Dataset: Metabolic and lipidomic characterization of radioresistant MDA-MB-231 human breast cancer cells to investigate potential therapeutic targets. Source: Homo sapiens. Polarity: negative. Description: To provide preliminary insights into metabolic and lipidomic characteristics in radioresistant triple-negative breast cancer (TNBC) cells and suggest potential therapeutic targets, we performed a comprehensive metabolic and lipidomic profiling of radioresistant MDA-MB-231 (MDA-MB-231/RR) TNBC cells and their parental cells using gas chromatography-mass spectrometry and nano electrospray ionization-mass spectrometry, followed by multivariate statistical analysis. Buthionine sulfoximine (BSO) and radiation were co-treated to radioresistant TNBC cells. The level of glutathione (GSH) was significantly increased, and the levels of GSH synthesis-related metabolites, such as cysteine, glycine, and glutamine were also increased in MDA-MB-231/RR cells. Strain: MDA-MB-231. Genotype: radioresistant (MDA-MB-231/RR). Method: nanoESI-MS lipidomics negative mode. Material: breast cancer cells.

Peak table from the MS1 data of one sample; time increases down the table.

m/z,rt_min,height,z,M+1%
569.1,1.03,2.5e3,-,-
575.5,1.03,2.5e3,-,-
790.3,1.03,5.2e3,-,-
819.5,1.03,3.5e3,1,63
758.5,1.03,3.4e3,-,-
747.7,1.03,6.6e3,-,-
614.0,1.03,4.8e3,-,-
567.7,1.03,3.5e3,-,-
1087.3,1.03,3.0e3,1,79
622.2,1.03,2.7e3,-,-
600.5,1.03,2.5e3,-,-
1042.4,1.03,2.4e3,-,-
612.0,1.03,6.9e3,-,-
557.1,1.03,5.3e3,-,-
718.5,1.03,5.3e3,-,-
789.2,1.03,5.1e3,-,-
558.1,1.03,4.9e3,-,-
559.7,1.03,3.9e3,-,-
592.9,1.03,3.6e3,-,-
745.6,1.03,3.3e3,-,-
634.2,1.03,2.8e3,-,-
750.8,1.03,2.8e3,-,-
864.5,1.03,2.6e3,-,-
625.9,1.03,2.5e3,-,-
887.6,1.04,5.5e3,1,45
566.7,1.04,4.5e3,-,-
630.9,1.04,4.0e3,-,-
1087.0,1.04,2.6e3,-,-
590.1,1.04,4.9e3,-,-
818.3,1.04,4.5e3,1,79
762.0,1.04,4.4e3,-,-
548.9,1.04,3.1e3,-,-
511.9,1.04,3.1e3,-,-
576.9,1.04,2.7e3,-,-
1062.9,1.04,2.6e3,-,-
581.4,1.04,3.6e3,-,-
630.4,1.04,3.0e3,-,-
666.2,1.04,3.0e3,-,-
766.6,1.04,2.7e3,-,-
618.4,1.04,2.5e3,-,-
